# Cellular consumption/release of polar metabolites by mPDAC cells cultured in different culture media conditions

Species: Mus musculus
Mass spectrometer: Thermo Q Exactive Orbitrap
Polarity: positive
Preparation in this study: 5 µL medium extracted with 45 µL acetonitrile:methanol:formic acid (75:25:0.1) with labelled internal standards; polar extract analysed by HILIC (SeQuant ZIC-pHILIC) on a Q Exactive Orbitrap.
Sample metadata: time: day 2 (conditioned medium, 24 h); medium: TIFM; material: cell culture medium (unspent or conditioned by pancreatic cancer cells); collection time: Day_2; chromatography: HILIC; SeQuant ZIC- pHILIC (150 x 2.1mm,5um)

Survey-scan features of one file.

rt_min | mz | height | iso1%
11.58 | 185.069 | 1.0e5 | -
11.58 | 355.260 | 4.9e4 | -
11.60 | 244.080 | 2.9e5 | 10
11.60 | 203.053 | 2.7e5 | -
11.62 | 240.926 | 1.3e5 | -
11.64 | 255.131 | 4.6e4 | -
11.66 | 134.118 | 8.0e5 | 6
11.66 | 142.949 | 2.4e5 | -
11.66 | 222.118 | 4.9e4 | -
11.68 | 140.156 | 2.5e5 | -
11.68 | 300.892 | 7.7e4 | -
11.70 | 484.118 | 3.6e5 | 19
11.70 | 183.975 | 1.1e5 | -
11.70 | 257.107 | 5.5e4 | -
11.70 | 349.213 | 5.3e4 | -
11.70 | 673.299 | 4.6e4 | -
11.70 | 341.919 | 4.5e4 | -
11.72 | 183.171 | 7.9e4 | -
11.72 | 599.140 | 6.2e4 | -
11.72 | 380.895 | 5.4e4 | -
11.72 | 404.866 | 4.3e4 | -
11.72 | 261.953 | 4.1e4 | -
11.74 | 175.145 | 4.7e4 | -
11.78 | 424.003 | 6.1e4 | -
11.78 | 506.100 | 5.9e4 | -
11.78 | 92.071 | 4.4e4 | -
11.78 | 340.885 | 4.3e4 | -
11.80 | 262.908 | 1.5e5 | -
11.80 | 482.845 | 4.1e4 | -
11.82 | 105.043 | 5.2e5 | -
11.82 | 301.164 | 2.5e5 | -
11.82 | 291.131 | 1.1e5 | -
11.82 | 331.155 | 6.2e4 | -
11.84 | 140.038 | 8.1e4 | -
11.84 | 398.069 | 4.2e4 | -
11.84 | 638.037 | 4.2e4 | -
11.84 | 240.051 | 4.1e4 | -
11.86 | 81.045 | 6.3e5 | -
11.86 | 114.071 | 5.6e4 | -
11.88 | 212.106 | 9.1e4 | -
11.88 | 115.064 | 6.6e4 | -
11.90 | 233.125 | 1.2e5 | -
11.90 | 608.239 | 1.2e5 | -
11.90 | 315.159 | 8.9e4 | -
11.90 | 424.036 | 4.4e4 | -
11.93 | 266.043 | 4.8e4 | -
11.93 | 337.173 | 4.8e4 | -
11.95 | 449.078 | 5.7e5 | 15
11.95 | 243.027 | 1.9e5 | -
11.95 | 199.033 | 1.6e5 | -
11.95 | 177.051 | 1.6e5 | -
11.95 | 207.006 | 1.3e5 | -
11.95 | 127.039 | 1.2e5 | -
11.95 | 687.125 | 9.5e4 | -
11.95 | 212.087 | 8.7e4 | -
11.95 | 318.125 | 6.1e4 | -
11.95 | 159.506 | 5.9e4 | -
11.95 | 434.240 | 5.8e4 | -
11.95 | 709.107 | 5.2e4 | -
11.95 | 187.001 | 4.5e4 | -
11.97 | 227.126 | 9.3e5 | -
11.97 | 283.020 | 8.4e5 | 6
11.97 | 261.038 | 4.2e5 | 7
11.97 | 211.178 | 3.6e5 | -
11.97 | 225.016 | 3.1e5 | -
11.97 | 305.002 | 1.1e5 | -
11.97 | 360.997 | 1.1e5 | -
11.97 | 388.159 | 1.0e5 | -
11.97 | 521.068 | 7.8e4 | -
11.97 | 262.051 | 7.1e4 | -
11.97 | 543.051 | 6.7e4 | -
11.97 | 284.054 | 5.9e4 | -
11.97 | 638.183 | 5.4e4 | -
11.99 | 298.053 | 1.0e5 | -
11.99 | 402.979 | 9.9e4 | -
11.99 | 339.015 | 5.2e4 | -
11.99 | 638.018 | 4.7e4 | -
12.01 | 471.060 | 7.3e4 | -
12.03 | 228.129 | 9.3e4 | -
12.03 | 370.075 | 9.2e4 | -
12.05 | 216.688 | 2.5e5 | -
12.05 | 287.137 | 1.8e5 | -
12.07 | 225.124 | 4.8e4 | -
12.09 | 300.180 | 1.8e5 | -
12.09 | 136.043 | 1.2e5 | -
12.11 | 157.081 | 2.0e5 | -
12.11 | 477.193 | 5.2e4 | -
12.15 | 162.097 | 8.6e5 | -
12.15 | 315.199 | 2.6e5 | -
12.15 | 220.926 | 8.9e4 | -
12.15 | 276.156 | 7.4e4 | -
12.15 | 251.097 | 6.6e4 | -
12.15 | 114.063 | 5.7e4 | -
12.17 | 476.190 | 2.0e5 | -
12.17 | 164.931 | 1.5e5 | -
12.17 | 104.067 | 6.4e4 | -
12.17 | 157.074 | 4.9e4 | -
12.17 | 242.908 | 4.4e4 | -
12.19 | 122.082 | 5.1e4 | -
12.19 | 261.953 | 4.6e4 | -
12.23 | 74.097 | 3.7e5 | -
12.23 | 316.189 | 6.0e4 | -
12.23 | 402.877 | 5.0e4 | -
12.25 | 105.043 | 9.7e5 | -
12.27 | 262.140 | 5.2e4 | -
12.27 | 322.911 | 5.0e4 | -
12.29 | 318.143 | 9.8e4 | -
12.29 | 136.049 | 6.9e4 | -
12.29 | 405.201 | 5.0e4 | -
12.31 | 300.133 | 2.6e5 | -
12.31 | 290.099 | 5.2e4 | -
12.31 | 79.990 | 4.7e4 | -
12.33 | 302.148 | 9.3e4 | -
12.35 | 157.170 | 9.3e5 | 9
12.35 | 106.046 | 4.3e4 | -
12.37 | 277.096 | 4.9e4 | -
12.39 | 180.087 | 6.9e4 | -
12.41 | 164.129 | 5.4e5 | 10
12.41 | 137.083 | 7.0e4 | -
12.41 | 308.082 | 5.3e4 | -
12.41 | 638.028 | 4.2e4 | -
12.43 | 372.191 | 1.6e5 | -
12.43 | 632.224 | 1.3e5 | -
12.43 | 250.052 | 7.3e4 | -
12.43 | 212.087 | 7.3e4 | -
12.43 | 342.203 | 6.5e4 | -
12.43 | 376.143 | 5.4e4 | -
12.43 | 679.105 | 4.1e4 | -
12.45 | 633.227 | 9.4e5 | 5
12.45 | 234.078 | 7.7e5 | 8
12.45 | 307.084 | 6.4e5 | 24
12.45 | 377.147 | 6.0e5 | -
12.45 | 635.143 | 3.4e5 | 29
12.45 | 317.118 | 1.7e5 | -
12.45 | 308.092 | 1.4e5 | -
12.45 | 315.159 | 1.2e5 | -
12.45 | 655.210 | 9.2e4 | -
12.45 | 657.126 | 8.6e4 | -
12.47 | 287.137 | 3.9e5 | -
12.47 | 249.156 | 1.2e5 | -
12.47 | 159.505 | 5.4e4 | -
12.49 | 269.127 | 6.2e4 | -
12.55 | 400.888 | 5.6e4 | -
12.57 | 128.954 | 3.1e5 | -
12.57 | 272.118 | 1.6e5 | -
12.57 | 168.947 | 5.1e4 | -
12.59 | 261.122 | 4.9e5 | 12
12.59 | 360.325 | 4.8e4 | -
12.61 | 335.159 | 5.2e4 | -
12.63 | 262.898 | 4.2e4 | -
12.65 | 138.059 | 1.3e5 | -
12.67 | 164.921 | 1.3e5 | -
12.69 | 183.966 | 1.5e5 | -
12.71 | 212.081 | 4.7e4 | -
12.73 | 198.191 | 5.1e5 | -
12.73 | 262.889 | 1.2e5 | -
12.73 | 252.978 | 6.7e4 | -
12.73 | 137.984 | 6.1e4 | -
12.75 | 142.939 | 1.8e5 | -
12.75 | 257.933 | 8.9e4 | -
12.75 | 306.182 | 6.7e4 | -
12.75 | 216.082 | 4.4e4 | -
12.77 | 189.160 | 2.5e5 | -
12.77 | 212.105 | 1.1e5 | -
12.77 | 193.035 | 1.1e5 | -
12.77 | 182.118 | 5.1e4 | -
12.77 | 196.081 | 4.1e4 | -
12.77 | 246.134 | 4.1e4 | -
12.79 | 194.085 | 8.3e5 | -
12.79 | 334.966 | 1.2e5 | -
12.79 | 356.948 | 6.4e4 | -
12.79 | 129.019 | 5.6e4 | -
12.79 | 353.998 | 5.4e4 | -
12.79 | 262.064 | 4.8e4 | -
12.79 | 142.123 | 4.5e4 | -
12.79 | 147.081 | 4.2e4 | -
12.81 | 297.058 | 5.1e5 | 20
12.81 | 221.037 | 3.2e5 | -
12.81 | 407.044 | 1.3e5 | -
12.81 | 212.106 | 1.2e5 | -
12.81 | 407.032 | 5.9e4 | -
12.81 | 154.087 | 5.1e4 | -
12.83 | 234.078 | 8.6e5 | 7
12.83 | 230.991 | 2.9e5 | -
12.83 | 236.056 | 1.2e5 | -
12.83 | 278.013 | 6.7e4 | -
12.83 | 429.027 | 4.9e4 | -
12.85 | 212.088 | 1.1e5 | -
12.85 | 253.048 | 4.7e4 | -
12.85 | 182.082 | 4.2e4 | -
12.87 | 121.088 | 8.1e5 | -
12.87 | 236.999 | 5.1e5 | -
12.87 | 212.085 | 1.1e5 | -
12.87 | 429.013 | 6.1e4 | -
12.87 | 192.160 | 4.8e4 | -
12.87 | 335.036 | 4.5e4 | -
12.87 | 141.066 | 4.2e4 | -
12.89 | 166.108 | 2.2e5 | -
12.89 | 145.098 | 1.4e5 | -
12.89 | 258.981 | 1.2e5 | -
